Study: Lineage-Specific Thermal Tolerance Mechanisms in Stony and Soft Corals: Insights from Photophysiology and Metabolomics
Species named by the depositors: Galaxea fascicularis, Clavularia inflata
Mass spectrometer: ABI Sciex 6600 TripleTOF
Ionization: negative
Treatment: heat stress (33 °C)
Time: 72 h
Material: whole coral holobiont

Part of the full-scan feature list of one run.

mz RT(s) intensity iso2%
534.329 113 4.7e6 -
291.911 113 4.4e6 -
289.913 113 4.2e6 -
551.344 113 3.2e6 -
541.269 113 2.3e6 -
515.323 113 1.9e6 -
565.397 113 1.7e6 -
595.334 113 1.4e6 -
409.273 113 1.4e6 -
287.202 113 1.1e6 -
523.257 113 9.5e5 -
235.082 113 9.1e5 -
613.287 114 9.5e6 -
277.217 114 5.7e6 -
572.272 114 4.4e6 -
513.308 114 2.4e6 -
574.288 114 2.1e6 -
766.539 114 2.0e6 -
556.279 114 1.3e6 -
853.610 114 8.4e5 -
1001.606 114 6.7e5 -
547.272 114 5.1e6 29
615.303 114 3.5e6 -
1021.573 114 2.8e6 -
1019.559 114 2.7e6 -
309.207 114 2.4e6 -
819.596 114 2.4e6 -
820.591 114 2.2e6 -
1023.587 114 1.5e6 -
345.171 114 1.4e6 -
539.287 114 1.4e6 -
954.530 114 1.2e6 -
808.631 114 1.1e6 -
866.515 114 8.3e5 -
319.155 114 8.0e5 -
96.057 114 7.9e5 -
248.963 114 7.3e5 -
292.913 115 7.5e6 93
571.313 115 6.7e6 17
810.646 115 5.5e6 -
832.606 115 1.2e6 -
900.642 115 1.0e6 -
706.476 115 1.0e6 -
340.899 116 8.9e6 -
337.899 116 5.3e6 -
845.612 116 3.0e6 -
251.202 116 2.0e6 -
319.228 116 2.0e6 -
613.410 116 1.3e6 -
706.348 116 1.1e6 -
289.181 116 1.1e6 -
536.308 116 9.8e5 -
692.460 116 9.8e5 -
366.201 116 8.7e5 -
557.296 116 8.6e5 -
162.049 116 7.7e5 -
95.014 116 7.5e5 -
224.033 116 7.3e6 -
337.239 116 5.9e6 -
818.592 116 5.3e6 -
886.627 116 5.1e6 17
86.958 116 2.2e6 -
602.551 116 1.6e6 -
872.612 116 1.2e6 -
87.070 116 1.1e6 -
487.291 116 8.6e5 -
839.495 116 8.1e5 -
188.022 116 7.5e5 -
292.068 117 5.2e6 -
103.004 117 5.0e6 -
226.030 117 2.2e6 -
72.993 117 2.1e6 -
231.062 117 2.1e6 -
166.018 117 1.5e6 -
825.621 117 1.3e6 -
842.638 117 1.3e6 -
204.052 117 1.0e6 -
260.942 117 9.1e5 -
72.009 117 8.7e5 -
209.082 117 8.6e5 -
159.043 117 8.5e5 -
118.918 117 7.1e5 -
95.952 118 7.1e6 -
152.986 118 7.1e6 -
243.175 118 3.6e6 -
365.197 118 3.2e6 -
101.024 118 3.1e6 -
502.249 118 2.1e6 -
251.052 118 1.9e6 -
221.067 118 1.3e6 -
241.160 118 1.2e6 -
80.965 118 1.1e6 -
314.001 118 1.1e6 -
171.068 118 9.7e5 -
249.186 118 9.4e5 -
98.956 118 9.3e5 -
660.445 118 9.1e5 -
115.030 118 6.2e5 -
300.076 118 5.9e6 -
259.061 118 5.5e6 -
617.439 118 3.3e6 -
79.957 118 3.2e6 -
242.070 118 2.5e6 -
259.170 118 2.0e6 -
209.118 118 1.9e6 -
183.048 118 1.9e6 -
694.221 118 1.9e6 -
227.202 118 1.8e6 -
880.617 118 1.4e6 -
266.082 118 1.3e6 -
634.455 118 1.2e6 -
138.031 118 9.5e5 -
214.954 118 8.6e5 -
98.976 118 6.9e5 -
650.413 119 9.2e6 -
754.584 119 5.0e6 -
136.991 119 4.6e6 -
664.428 119 3.8e6 -
633.215 119 2.9e6 -
300.087 119 2.3e6 -
71.014 119 1.8e6 -
110.940 119 1.3e6 -
787.282 119 1.2e6 -
350.205 119 1.0e6 -
653.206 119 8.3e5 -
223.075 119 6.8e5 -
93.022 119 6.4e5 -
572.418 120 4.0e6 -
650.231 120 3.6e6 -
847.304 120 2.1e6 -
453.159 120 1.8e6 -
830.288 120 1.5e6 -
891.294 120 1.2e6 -
830.568 120 1.1e6 -
258.065 120 1.1e6 -
136.999 120 8.9e5 -
620.438 120 8.5e5 -
129.056 120 6.6e5 -
119.976 120 5.0e6 -
596.394 120 4.8e6 39
740.569 120 3.9e6 -
623.413 120 3.5e6 -
603.422 120 2.1e6 -
677.370 120 2.0e6 -
546.489 120 1.5e6 -
232.042 120 1.3e6 -
241.067 120 1.1e6 -
652.209 120 1.1e6 -
637.470 120 9.6e5 -
282.077 120 9.3e5 -
558.402 120 8.0e5 -
762.530 121 2.7e6 49
822.501 121 2.0e6 -
197.118 121 1.6e6 -
419.208 121 1.1e6 -
147.031 121 1.1e6 -
646.430 121 1.0e6 -
616.418 121 9.7e5 -
212.956 121 9.4e5 -
234.016 121 8.6e5 -
786.574 121 8.3e5 -
623.363 121 8.0e5 -
769.559 121 7.4e5 -
129.989 121 6.9e5 -
136.602 121 6.9e5 -
285.076 121 6.5e5 -
570.402 122 5.8e6 -
606.422 122 2.3e6 -
197.065 122 1.6e6 -
632.414 122 1.5e6 -
80.729 122 1.5e6 -
789.548 122 1.4e6 -
631.418 122 1.2e6 -
202.072 122 1.1e6 -
293.212 122 1.0e6 -
630.433 122 8.8e5 -
708.418 122 8.3e5 -
227.068 122 8.3e5 -
173.036 122 6.6e5 -
664.338 122 6.3e5 -
272.078 122 2.6e6 -
93.029 122 2.1e6 -
592.408 122 1.5e6 -
593.403 122 1.5e6 -
115.040 122 1.5e6 -
138.023 122 1.3e6 -
471.075 122 1.0e6 -
652.420 122 9.9e5 -
92.034 122 8.6e5 -
148.015 122 7.9e5 -
913.546 122 7.3e5 -
159.068 122 6.4e5 -
132.045 123 3.4e6 -
748.514 123 1.3e6 -
279.160 123 1.2e6 -
168.016 123 1.2e6 -
271.207 123 1.0e6 -
95.014 123 9.4e5 -
628.403 123 8.1e5 -
152.035 123 7.9e5 -
678.375 123 7.4e5 -
775.533 123 6.6e5 -
216.998 124 5.0e6 -
214.018 124 3.3e6 -
213.998 124 3.3e6 -
595.382 124 2.0e6 -
231.016 124 1.6e6 -
297.171 124 1.4e6 -
162.056 124 9.8e5 -
258.125 124 7.6e5 -
124.972 124 7.3e5 -
218.068 124 7.1e5 -
223.098 124 4.6e5 -
79.030 124 8.3e6 -
393.192 124 3.8e6 -
568.362 124 2.7e6 36
321.171 124 1.7e6 -
698.522 124 1.5e6 -
575.392 124 1.2e6 -
134.895 124 7.8e5 -
866.514 124 6.7e5 -
81.046 124 5.9e5 -
200.986 125 6.2e6 -
150.056 125 2.6e6 -
121.030 125 1.9e6 -
248.080 125 1.9e6 -
96.045 125 1.3e6 -
295.228 125 9.3e5 -
879.502 125 9.3e5 -
216.006 126 9.3e6 -
269.212 126 6.3e6 -
197.013 126 4.4e6 -
271.228 126 3.3e6 -
492.310 126 2.0e6 -
554.347 126 1.8e6 -
581.366 126 1.4e6 -
165.056 126 1.0e6 -
213.006 126 6.7e6 -
135.045 126 3.6e6 -
157.087 126 2.3e6 -
421.273 126 1.5e6 -
739.431 126 1.2e6 -
640.472 126 9.2e5 -
355.191 126 9.0e5 -
649.309 126 7.8e5 -
214.989 126 7.6e5 -
152.047 126 5.7e5 -
560.382 126 5.4e5 -
195.103 126 5.2e5 -
230.997 127 3.6e6 -
813.584 127 7.5e5 -
506.326 127 7.3e5 -
169.016 127 7.2e5 -
150.032 127 6.8e5 -
175.026 127 6.7e5 -
164.035 127 6.2e5 -
165.020 127 5.9e5 -
94.981 128 6.5e6 -
257.212 128 9.4e5 -
215.020 128 6.8e5 -
139.015 128 4.9e5 -
218.001 128 4.6e5 -
478.294 128 1.0e6 -
272.231 128 7.2e5 -
523.256 129 2.2e6 -
930.530 129 8.0e5 -
389.197 129 6.2e5 -
793.516 129 6.0e5 -
887.621 129 5.9e5 -
161.036 129 5.8e5 -
928.514 129 5.7e5 -
112.004 129 5.6e5 -
189.053 129 5.6e5 -
405.040 130 4.6e6 -
525.271 130 1.8e6 -
1019.535 130 8.0e5 -
766.488 130 6.8e5 -
405.192 130 6.7e5 -
913.596 130 5.8e5 -
188.022 130 4.9e5 -
373.202 130 4.7e5 -
188.398 130 2.3e6 -
123.082 130 1.1e6 -
581.300 130 6.2e5 -
226.072 130 4.9e5 -
931.616 130 4.8e5 -
136.943 131 2.3e6 -
167.071 131 1.5e6 -
620.430 131 1.1e6 -
856.603 131 8.5e5 -
267.197 131 7.9e5 -
176.035 131 6.9e5 -
175.051 131 6.8e5 -
76.970 131 6.6e5 -
884.605 131 6.2e5 -
795.507 131 6.2e5 -
144.020 131 5.8e5 -
117.029 131 5.2e5 -
309.207 131 4.6e5 -
408.040 132 6.9e6 -
814.606 132 2.7e6 -
796.591 132 1.6e6 -
233.118 132 1.0e6 -
260.023 132 7.9e5 -
232.009 132 6.7e5 -
120.032 132 6.6e5 -
404.266 132 4.7e5 -
123.031 132 4.6e5 -
281.249 132 1.1e6 -
303.072 132 1.0e6 -
559.474 132 6.5e5 -
173.047 132 6.5e5 -
124.040 132 6.2e5 -
132.020 132 5.4e5 -
311.296 132 5.1e5 -
135.945 133 4.4e6 -
137.941 133 1.7e6 -
857.607 133 1.4e6 -
172.007 133 9.3e5 -
240.018 133 8.9e5 -
136.040 133 5.7e5 -
899.630 133 5.6e5 -
309.135 134 8.8e6 -
233.013 134 3.6e6 -
726.214 134 2.9e6 17
208.048 134 2.3e6 -
969.524 134 2.0e6 -
133.052 134 1.6e6 -
493.191 134 1.4e6 -
125.024 134 1.2e6 -
243.197 134 1.1e6 -
406.043 134 1.1e6 -
294.120 134 9.0e5 -
971.534 134 7.9e5 -
692.201 134 7.4e5 -
277.108 134 6.9e5 -
279.124 134 6.4e5 -
561.179 134 6.1e5 -
109.016 134 5.7e5 -
708.196 134 9.7e5 -
967.509 134 9.3e5 -
140.010 134 8.1e5 -
211.098 134 7.9e5 -
144.057 134 6.3e5 -
1013.550 134 5.8e5 -
226.030 134 5.3e5 -
105.033 134 4.6e5 -
164.002 135 4.7e6 -
347.186 135 3.6e6 -
540.285 135 1.3e6 -
758.543 135 1.2e6 -
171.030 135 1.1e6 -
98.036 135 9.2e5 -
885.602 135 6.4e5 -
140.047 135 5.8e5 -
535.474 135 5.8e5 -
136.023 135 5.3e5 -
605.168 135 5.2e5 -
139.015 135 5.0e5 -
263.023 136 9.8e5 -
497.325 136 9.2e5 -
85.001 136 9.0e5 -
155.071 136 8.9e5 -
815.531 136 8.0e5 -
522.273 136 7.4e5 -
148.063 136 5.9e5 -
206.021 136 5.2e5 -
121.041 136 4.8e5 -
861.590 136 4.6e5 -
798.612 136 2.7e6 -
841.600 136 2.5e6 -
537.490 136 1.0e6 -
179.071 136 9.8e5 -
521.458 136 8.3e5 -
493.427 136 7.2e5 -
902.613 136 6.7e5 -
780.520 136 6.5e5 -
122.025 136 5.2e5 -
190.018 137 6.2e6 -
509.458 137 1.8e6 -
304.812 137 9.8e5 -
507.442 137 7.4e5 -
496.446 137 5.6e5 -
342.265 137 5.5e5 -
197.058 137 5.4e5 -
936.576 138 4.0e6 -
919.561 138 3.2e6 -
1043.541 138 3.2e6 26
862.540 138 2.9e6 -
297.066 138 2.6e6 -
96.020 138 1.2e6 -
784.514 138 8.6e5 -
242.176 138 8.6e5 -
651.496 138 7.3e5 -
385.166 138 6.1e5 -
467.411 138 5.3e5 -
128.035 138 8.3e5 -
123.056 138 5.9e5 -
79.030 139 9.2e6 -
913.595 139 9.0e6 21
